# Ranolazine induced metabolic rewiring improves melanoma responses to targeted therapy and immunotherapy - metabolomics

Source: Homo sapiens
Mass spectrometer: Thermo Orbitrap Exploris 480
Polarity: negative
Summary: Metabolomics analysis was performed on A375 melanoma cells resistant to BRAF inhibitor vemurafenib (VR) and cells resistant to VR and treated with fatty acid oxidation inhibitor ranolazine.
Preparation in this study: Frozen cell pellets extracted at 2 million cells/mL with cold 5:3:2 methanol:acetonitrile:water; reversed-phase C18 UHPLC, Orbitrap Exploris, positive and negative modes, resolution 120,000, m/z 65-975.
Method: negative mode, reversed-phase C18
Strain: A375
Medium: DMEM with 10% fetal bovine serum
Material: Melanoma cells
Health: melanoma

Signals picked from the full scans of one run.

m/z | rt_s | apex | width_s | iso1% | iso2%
762.544 | 154 | 8.5e4 | 1 | - | -
923.565 | 154 | 8.0e4 | 4 | - | -
586.532 | 154 | 7.7e4 | 5 | - | -
688.581 | 154 | 7.1e4 | 3 | - | -
101.061 | 154 | 6.6e4 | 3 | - | -
824.551 | 154 | 6.6e4 | 4 | - | -
100.004 | 154 | 5.7e4 | 9 | - | -
179.056 | 154 | 5.1e4 | 6 | - | -
194.049 | 154 | 2.6e5 | 8 | - | -
285.244 | 154 | 2.2e5 | 2 | - | -
233.103 | 154 | 2.1e5 | 1 | - | -
728.524 | 154 | 1.8e5 | 3 | - | -
534.354 | 154 | 1.3e5 | 4 | - | -
585.362 | 154 | 1.1e5 | 3 | - | -
132.900 | 154 | 1.0e5 | 5 | - | -
788.524 | 154 | 8.8e4 | 5 | - | -
538.387 | 154 | 8.8e4 | 7 | - | -
201.113 | 154 | 8.7e4 | 8 | - | -
784.514 | 154 | 8.3e4 | 9 | - | -
273.134 | 154 | 8.2e4 | 8 | - | -
669.298 | 154 | 8.1e4 | 8 | - | -
229.108 | 154 | 8.0e4 | 9 | - | -
242.176 | 154 | 7.4e4 | 3 | - | -
419.152 | 154 | 7.3e4 | 6 | - | -
463.306 | 154 | 7.1e4 | 2 | - | -
580.363 | 154 | 6.4e4 | 4 | - | -
99.009 | 154 | 6.2e4 | 8 | - | -
732.486 | 154 | 5.7e4 | 2 | - | -
158.082 | 154 | 5.2e4 | 5 | - | -
612.384 | 154 | 5.2e4 | 2 | - | -
180.034 | 154 | 3.6e5 | 6 | - | -
339.290 | 154 | 3.4e5 | 2 | - | -
117.019 | 154 | 1.2e5 | 4 | - | -
215.051 | 154 | 8.6e4 | 8 | - | -
111.000 | 154 | 6.7e4 | 13 | - | -
241.108 | 154 | 6.1e4 | 5 | - | -
257.140 | 154 | 5.9e4 | 7 | - | -
96.960 | 154 | 5.8e4 | 5 | - | -
187.098 | 155 | 2.0e5 | 4 | - | -
103.040 | 155 | 8.1e4 | 6 | - | -
786.673 | 155 | 7.4e4 | 3 | - | -
407.257 | 155 | 6.0e4 | 2 | - | -
245.103 | 155 | 2.0e5 | 6 | - | -
823.549 | 155 | 1.7e5 | 3 | - | -
659.529 | 155 | 1.1e5 | 1 | - | -
398.258 | 155 | 8.3e4 | 4 | - | -
538.377 | 155 | 6.7e4 | 6 | - | -
300.263 | 155 | 6.4e4 | 3 | - | -
255.088 | 155 | 6.3e4 | 8 | - | -
199.134 | 155 | 5.8e4 | 2 | - | -
199.061 | 155 | 5.8e4 | 2 | - | -
706.475 | 155 | 9.4e4 | 3 | - | -
390.328 | 155 | 5.6e4 | 2 | - | -
377.300 | 155 | 1.7e5 | 5 | - | -
561.438 | 155 | 6.8e4 | 3 | - | -
821.518 | 156 | 6.6e5 | 4 | - | -
849.541 | 156 | 2.3e5 | 4 | - | -
389.331 | 156 | 1.4e5 | 5 | - | -
143.991 | 156 | 1.3e5 | 4 | - | -
431.301 | 156 | 9.9e4 | 2 | - | -
129.092 | 156 | 8.1e4 | 5 | - | -
389.246 | 156 | 8.1e4 | 2 | - | -
844.543 | 156 | 7.6e4 | 3 | - | -
597.368 | 156 | 7.1e4 | 6 | - | -
94.171 | 156 | 6.3e4 | 3 | - | -
536.406 | 156 | 6.2e4 | 6 | - | -
677.449 | 156 | 5.4e4 | 3 | - | -
459.351 | 156 | 5.4e4 | 4 | - | -
427.182 | 156 | 5.2e4 | 4 | - | -
277.217 | 156 | 2.9e5 | 2 | - | -
413.291 | 156 | 2.0e5 | 1 | - | -
551.362 | 156 | 1.1e5 | 3 | - | -
185.118 | 156 | 8.8e4 | 4 | - | -
273.098 | 156 | 7.9e4 | 8 | - | -
330.292 | 156 | 7.1e4 | 9 | - | -
864.572 | 156 | 6.4e4 | 1 | - | -
459.333 | 156 | 6.1e4 | 2 | - | -
832.513 | 156 | 5.7e4 | 5 | - | -
137.892 | 156 | 7.9e4 | 8 | - | -
487.419 | 156 | 7.1e4 | 4 | - | -
454.258 | 156 | 6.4e4 | 1 | - | -
526.203 | 156 | 6.4e4 | 8 | - | -
405.286 | 156 | 6.0e4 | 3 | - | -
393.313 | 156 | 5.9e4 | 6 | - | -
607.513 | 156 | 5.1e4 | 2 | - | -
700.501 | 156 | 5.1e4 | 3 | - | -
131.071 | 156 | 5.1e4 | 3 | - | -
822.522 | 157 | 3.6e5 | 4 | 28 | -
180.034 | 157 | 3.3e5 | 1 | - | -
869.555 | 157 | 2.3e5 | 5 | 61 | -
535.403 | 157 | 1.9e5 | 4 | - | -
97.328 | 157 | 1.6e5 | 6 | - | -
251.202 | 157 | 1.3e5 | 2 | - | -
843.540 | 157 | 1.2e5 | 5 | - | -
375.277 | 157 | 1.1e5 | 3 | - | -
478.302 | 157 | 9.6e4 | 1 | - | -
219.087 | 157 | 8.3e4 | 1 | - | -
469.293 | 157 | 8.1e4 | 3 | - | -
611.329 | 157 | 8.1e4 | 15 | - | -
387.294 | 157 | 7.7e4 | 5 | - | -
259.119 | 157 | 6.2e4 | 15 | - | -
657.529 | 157 | 4.6e5 | 2 | 47 | -
171.103 | 157 | 3.5e5 | 2 | - | -
731.487 | 157 | 1.5e5 | 9 | - | -
355.286 | 157 | 1.2e5 | 2 | - | -
680.549 | 157 | 7.4e4 | 6 | - | -
378.294 | 157 | 6.4e4 | 7 | - | -
660.533 | 157 | 6.3e4 | 2 | - | -
119.947 | 157 | 6.1e4 | 5 | - | -
363.210 | 157 | 1.8e5 | 2 | - | -
409.236 | 157 | 9.9e4 | 1 | - | -
283.228 | 157 | 8.5e4 | 2 | - | -
801.625 | 157 | 6.5e4 | 2 | - | -
239.202 | 157 | 1.6e5 | 2 | - | -
487.400 | 157 | 7.3e4 | 5 | - | -
688.581 | 158 | 6.5e4 | 3 | - | -
398.258 | 158 | 5.9e4 | 2 | - | -
387.275 | 158 | 5.8e4 | 3 | - | -
789.527 | 158 | 5.6e4 | 5 | - | -
368.266 | 158 | 4.1e5 | 30 | - | -
98.395 | 158 | 3.9e5 | 3 | - | -
116.972 | 158 | 1.2e5 | 12 | - | -
125.900 | 158 | 6.2e4 | 4 | - | -
372.294 | 158 | 6.2e4 | 4 | - | -
703.600 | 158 | 5.4e4 | 2 | - | -
481.302 | 158 | 5.3e4 | 4 | - | -
287.114 | 158 | 5.1e4 | 2 | - | -
98.507 | 159 | 4.3e5 | 1 | - | -
157.087 | 159 | 1.8e5 | 3 | - | -
221.082 | 159 | 6.9e4 | 5 | - | -
171.067 | 159 | 5.0e5 | 2 | - | -
173.082 | 159 | 1.9e5 | 2 | - | -
119.036 | 159 | 1.3e5 | 2 | - | -
185.083 | 159 | 9.9e4 | 1 | - | -
143.035 | 159 | 9.4e4 | 2 | - | -
149.995 | 159 | 6.6e4 | 7 | - | -
367.272 | 159 | 6.2e4 | 4 | - | -
875.558 | 159 | 5.7e4 | 2 | - | -
118.918 | 160 | 5.8e4 | 4 | - | -
353.201 | 160 | 5.1e4 | 2 | - | -
285.244 | 160 | 9.8e4 | 2 | - | -
78.986 | 160 | 8.8e4 | 15 | - | -
88.004 | 160 | 3.7e5 | 26 | - | -
796.521 | 160 | 3.3e5 | 3 | - | -
216.854 | 160 | 3.0e5 | 29 | - | -
199.007 | 160 | 2.1e5 | 8 | - | -
154.966 | 160 | 2.1e5 | 13 | - | -
757.503 | 160 | 1.3e5 | 4 | - | -
313.239 | 160 | 7.2e4 | 1 | - | -
94.981 | 160 | 2.6e5 | 33 | - | -
135.945 | 160 | 2.6e5 | 8 | - | -
138.971 | 160 | 1.8e5 | 24 | - | -
248.080 | 160 | 1.7e5 | 5 | - | -
890.564 | 160 | 1.6e5 | 4 | - | -
137.987 | 160 | 1.4e5 | 3 | - | -
196.028 | 160 | 1.4e5 | 4 | - | -
129.019 | 160 | 1.3e5 | 6 | - | -
259.013 | 160 | 1.3e5 | 4 | - | -
968.555 | 160 | 7.4e4 | 1 | - | -
744.526 | 161 | 7.6e4 | 8 | - | -
140.986 | 161 | 7.0e4 | 5 | - | -
137.941 | 161 | 9.8e4 | 9 | - | -
277.184 | 161 | 6.6e4 | 2 | - | -
681.480 | 161 | 6.4e4 | 5 | - | -
98.729 | 161 | 2.1e5 | 3 | - | -
99.926 | 161 | 1.5e5 | 11 | - | -
327.180 | 161 | 1.0e5 | 6 | - | -
512.290 | 161 | 8.0e4 | 5 | - | -
125.900 | 161 | 6.1e4 | 3 | - | -
287.994 | 161 | 5.1e4 | 8 | - | -
196.028 | 161 | 1.7e5 | 2 | - | -
967.553 | 161 | 1.2e5 | 5 | - | -
78.919 | 161 | 1.1e5 | 3 | - | -
256.997 | 161 | 1.0e5 | 20 | - | -
279.127 | 161 | 8.7e4 | 8 | - | -
369.259 | 161 | 7.7e4 | 16 | - | -
647.466 | 161 | 7.1e4 | 4 | - | -
789.527 | 161 | 6.8e4 | 2 | - | -
180.034 | 162 | 5.7e5 | 9 | - | -
886.507 | 162 | 4.0e5 | 4 | - | -
152.002 | 162 | 1.4e5 | 9 | - | -
80.917 | 162 | 1.1e5 | 9 | - | -
361.260 | 162 | 6.8e5 | 3 | - | -
773.534 | 162 | 6.6e5 | 2 | 38 | -
795.519 | 162 | 6.4e5 | 3 | - | -
221.390 | 162 | 5.8e5 | 3 | - | -
821.536 | 162 | 4.7e5 | 2 | 59 | -
673.482 | 162 | 3.5e5 | 5 | 46 | -
221.640 | 162 | 3.2e5 | 3 | - | -
777.556 | 162 | 2.5e5 | 2 | - | -
743.523 | 162 | 2.4e5 | 4 | - | -
596.348 | 162 | 2.2e5 | 1 | - | -
704.569 | 162 | 2.2e5 | 3 | 49 | -
293.179 | 162 | 2.1e5 | 4 | - | -
392.284 | 162 | 2.0e5 | 33 | - | -
645.450 | 162 | 2.0e5 | 5 | - | -
165.019 | 162 | 1.8e5 | 6 | - | -
699.497 | 162 | 1.7e5 | 5 | - | -
671.466 | 162 | 1.7e5 | 4 | - | -
221.386 | 162 | 1.5e5 | 4 | - | -
761.535 | 162 | 1.5e5 | 4 | 69 | -
439.283 | 162 | 1.5e5 | 2 | - | -
135.971 | 162 | 1.4e5 | 2 | - | -
680.478 | 162 | 1.2e5 | 3 | - | -
309.174 | 162 | 1.2e5 | 11 | - | -
463.328 | 162 | 1.2e5 | 2 | - | -
671.565 | 162 | 1.1e5 | 2 | - | -
393.296 | 162 | 1.1e5 | 18 | - | -
241.072 | 162 | 9.3e4 | 3 | - | -
937.581 | 162 | 8.0e4 | 4 | - | -
168.989 | 162 | 7.3e4 | 12 | - | -
813.548 | 162 | 6.8e4 | 2 | - | -
678.552 | 162 | 1.9e5 | 2 | - | -
485.271 | 162 | 1.8e5 | 2 | - | -
132.868 | 162 | 1.6e5 | 11 | - | -
122.976 | 162 | 1.6e5 | 3 | - | -
651.461 | 162 | 1.5e5 | 3 | - | -
200.986 | 162 | 1.3e5 | 4 | - | -
101.286 | 162 | 1.3e5 | 1 | - | -
103.004 | 162 | 1.0e5 | 12 | - | -
100.934 | 162 | 8.6e4 | 7 | - | -
786.509 | 162 | 8.5e4 | 4 | - | -
118.918 | 162 | 7.6e4 | 3 | - | -
582.378 | 162 | 6.8e4 | 3 | - | -
217.854 | 163 | 8.6e4 | 6 | - | -
513.355 | 163 | 6.8e4 | 4 | - | -
339.210 | 163 | 4.1e5 | 2 | - | -
79.943 | 163 | 2.8e5 | 5 | - | -
101.286 | 163 | 2.3e5 | 3 | - | -
299.259 | 163 | 2.0e5 | 2 | - | -
679.547 | 163 | 1.4e5 | 1 | - | -
101.397 | 163 | 1.3e5 | 3 | - | -
399.252 | 163 | 9.9e4 | 9 | - | -
97.328 | 163 | 9.5e4 | 3 | - | -
80.055 | 163 | 9.3e4 | 5 | - | -
323.190 | 163 | 8.8e4 | 2 | - | -
821.646 | 163 | 8.6e4 | 6 | - | -
762.508 | 163 | 8.1e4 | 3 | - | -
277.184 | 163 | 7.4e4 | 3 | - | -
799.550 | 163 | 6.3e4 | 3 | - | -
697.482 | 163 | 5.7e4 | 2 | - | -
695.478 | 164 | 1.4e5 | 4 | - | -
700.500 | 164 | 5.3e4 | 3 | - | -
396.278 | 164 | 1.2e5 | 10 | - | -
347.244 | 164 | 8.4e4 | 4 | - | -
327.233 | 164 | 8.1e4 | 4 | - | -
160.936 | 164 | 6.2e4 | 5 | - | -
659.544 | 164 | 2.3e5 | 2 | 49 | -
683.417 | 164 | 9.7e4 | 3 | 43 | -
106.041 | 165 | 3.8e5 | 2 | - | -
99.020 | 165 | 7.4e4 | 4 | - | -
119.035 | 165 | 5.3e4 | 4 | - | -
389.330 | 165 | 7.6e4 | 3 | - | -
143.035 | 165 | 6.2e4 | 7 | - | -
513.365 | 165 | 5.6e4 | 5 | - | -
100.004 | 165 | 5.1e4 | 3 | - | -
367.270 | 165 | 8.4e4 | 4 | - | -
95.728 | 165 | 2.9e5 | 2 | - | -
512.290 | 165 | 7.2e4 | 2 | - | -
134.865 | 165 | 7.2e4 | 12 | - | -
273.098 | 165 | 5.9e4 | 3 | - | -
156.945 | 166 | 9.3e4 | 6 | - | -
391.289 | 166 | 6.2e4 | 4 | - | -
160.937 | 166 | 5.9e4 | 5 | - | -
335.221 | 166 | 5.2e4 | 2 | - | -
353.201 | 166 | 5.0e4 | 3 | - | -
534.409 | 166 | 7.0e5 | 9 | - | -
537.384 | 166 | 4.3e5 | 35 | - | -
583.513 | 166 | 3.4e5 | 3 | 43 | -
873.550 | 166 | 3.1e5 | 4 | 61 | 21
297.244 | 166 | 2.9e5 | 2 | - | -
329.288 | 166 | 2.4e5 | 8 | - | -
82.834 | 166 | 2.3e5 | 6 | - | -
95.840 | 166 | 2.0e5 | 2 | - | -
403.289 | 166 | 1.4e5 | 8 | - | -
613.559 | 166 | 1.1e5 | 6 | - | -
97.328 | 166 | 1.0e5 | 7 | - | -
419.329 | 166 | 1.0e5 | 10 | - | -
369.301 | 166 | 9.6e4 | 2 | - | -
446.242 | 166 | 8.6e4 | 4 | - | -
486.274 | 166 | 6.0e4 | 1 | - | -
201.957 | 166 | 5.8e4 | 5 | - | -
215.051 | 166 | 5.5e4 | 7 | - | -
512.362 | 167 | 3.9e5 | 9 | - | -
92.838 | 167 | 3.3e5 | 4 | - | -
809.518 | 167 | 1.7e5 | 4 | - | -
583.494 | 167 | 1.4e5 | 2 | 48 | -
92.949 | 167 | 1.4e5 | 4 | - | -
196.028 | 167 | 1.3e5 | 5 | - | -
819.412 | 167 | 1.3e5 | 3 | 76 | -
457.317 | 167 | 1.2e5 | 2 | - | -
469.283 | 167 | 1.2e5 | 6 | - | -
194.906 | 167 | 1.2e5 | 5 | - | -
82.946 | 167 | 9.0e4 | 4 | - | -
143.108 | 167 | 8.7e4 | 9 | - | -
343.171 | 167 | 8.2e4 | 4 | - | -
327.164 | 167 | 7.7e4 | 2 | - | -
187.061 | 167 | 7.6e4 | 8 | - | -
846.432 | 167 | 7.0e4 | 4 | - | -
269.212 | 167 | 6.9e4 | 6 | - | -
231.087 | 167 | 6.5e4 | 7 | - | -
237.098 | 167 | 6.1e4 | 2 | - | -
612.385 | 167 | 5.6e4 | 3 | - | -
241.108 | 167 | 5.6e4 | 3 | - | -
213.150 | 167 | 5.2e4 | 1 | - | -
96.960 | 167 | 5.1e4 | 6 | - | -
187.098 | 167 | 8.1e4 | 3 | - | -
579.357 | 167 | 5.9e4 | 7 | - | -
179.056 | 167 | 5.2e4 | 4 | - | -
227.399 | 167 | 3.9e5 | 5 | - | -
408.269 | 167 | 7.4e4 | 3 | - | -
84.028 | 167 | 5.8e4 | 8 | - | -
97.323 | 167 | 8.5e4 | 2 | - | -
132.900 | 168 | 1.3e5 | 5 | - | -
535.413 | 168 | 1.0e5 | 13 | - | -
137.892 | 168 | 8.1e4 | 5 | - | -
243.124 | 168 | 5.5e4 | 7 | - | -
424.274 | 168 | 8.4e4 | 8 | - | -
813.548 | 168 | 6.3e4 | 6 | - | -
242.176 | 168 | 5.7e4 | 2 | - | -
369.259 | 168 | 5.5e4 | 2 | - | -
213.077 | 168 | 5.0e4 | 4 | - | -
845.428 | 168 | 1.3e5 | 3 | - | -
73.030 | 168 | 8.3e4 | 9 | - | -
291.200 | 168 | 7.4e4 | 4 | - | -
213.186 | 168 | 6.6e4 | 7 | - | -
784.515 | 168 | 6.1e4 | 6 | - | -
585.528 | 168 | 9.0e4 | 7 | - | -
313.239 | 168 | 7.2e4 | 3 | - | -
351.203 | 168 | 6.4e4 | 4 | - | -
777.556 | 168 | 6.2e4 | 2 | - | -
405.286 | 168 | 5.6e4 | 2 | - | -
281.249 | 168 | 5.0e4 | 2 | - | -
609.528 | 169 | 4.3e5 | 2 | 40 | -
411.348 | 169 | 1.3e5 | 2 | - | -
487.268 | 169 | 9.4e4 | 5 | - | -
143.991 | 169 | 9.1e4 | 6 | - | -
654.461 | 169 | 7.7e4 | 4 | - | -
259.119 | 169 | 6.4e4 | 8 | - | -
669.299 | 169 | 6.3e4 | 7 | - | -
569.329 | 169 | 9.8e4 | 9 | - | -
419.151 | 169 | 9.6e4 | 4 | - | -
85.029 | 169 | 7.2e4 | 1 | - | -
535.403 | 169 | 1.1e5 | 9 | - | -
277.051 | 169 | 1.1e5 | 7 | - | -
418.326 | 170 | 6.1e5 | 8 | - | -
571.513 | 170 | 6.1e5 | 2 | 36 | -
136.892 | 170 | 5.9e5 | 7 | - | -
155.002 | 170 | 3.0e5 | 8 | - | -
135.895 | 170 | 2.1e5 | 7 | - | -
161.914 | 170 | 2.0e5 | 7 | - | -
653.459 | 170 | 1.5e5 | 3 | - | -
443.259 | 170 | 1.0e5 | 3 | - | -
761.535 | 170 | 9.7e4 | 2 | - | -
239.060 | 170 | 9.2e4 | 2 | - | -
337.205 | 170 | 8.6e4 | 2 | - | -
822.650 | 170 | 7.1e4 | 3 | - | -
633.528 | 170 | 6.5e4 | 2 | - | -
442.266 | 170 | 6.4e4 | 8 | - | -
590.339 | 170 | 6.2e4 | 7 | - | -
744.527 | 170 | 5.8e4 | 1 | - | -
273.098 | 170 | 5.8e4 | 3 | - | -
585.361 | 170 | 5.4e4 | 7 | - | -
125.900 | 170 | 5.2e4 | 2 | - | -
227.093 | 170 | 5.1e4 | 3 | - | -
415.307 | 170 | 3.4e5 | 2 | 23 | -
457.226 | 170 | 1.5e5 | 5 | - | -
355.264 | 170 | 8.7e4 | 2 | - | -
571.326 | 170 | 8.3e4 | 3 | - | -
277.184 | 170 | 6.9e4 | 4 | - | -
127.040 | 170 | 6.0e4 | 4 | - | -
201.077 | 170 | 6.0e4 | 3 | - | -
273.134 | 170 | 5.8e4 | 5 | - | -
74.025 | 170 | 5.7e4 | 3 | - | -
783.518 | 170 | 5.3e4 | 4 | - | -
127.001 | 170 | 3.3e5 | 8 | - | -
275.054 | 170 | 2.5e5 | 5 | - | -
391.262 | 170 | 1.8e5 | 2 | - | -
404.310 | 170 | 1.8e5 | 6 | - | -
401.291 | 170 | 1.0e5 | 1 | - | -
680.549 | 170 | 8.0e4 | 3 | - | -
91.312 | 170 | 8.6e4 | 2 | - | -
287.114 | 170 | 6.9e4 | 4 | - | -
597.368 | 170 | 6.9e4 | 6 | - | -
243.160 | 170 | 6.3e4 | 6 | - | -
515.282 | 170 | 5.6e4 | 4 | - | -
299.099 | 171 | 1.5e5 | 7 | - | -
149.995 | 171 | 9.6e4 | 3 | - | -
133.992 | 171 | 9.1e4 | 9 | - | -
327.254 | 171 | 7.5e4 | 3 | - | -
304.236 | 171 | 1.5e5 | 3 | - | -
633.510 | 171 | 1.3e5 | 2 | - | -
405.286 | 171 | 7.7e4 | 2 | - | -
172.958 | 171 | 6.4e4 | 1 | - | -
160.938 | 171 | 6.2e4 | 4 | - | -
629.537 | 171 | 1.3e5 | 1 | - | -
583.494 | 171 | 1.9e5 | 4 | - | -
97.574 | 171 | 1.4e5 | 2 | - | -
372.276 | 172 | 7.0e5 | 4 | - | -
557.479 | 172 | 6.9e5 | 3 | 37 | -
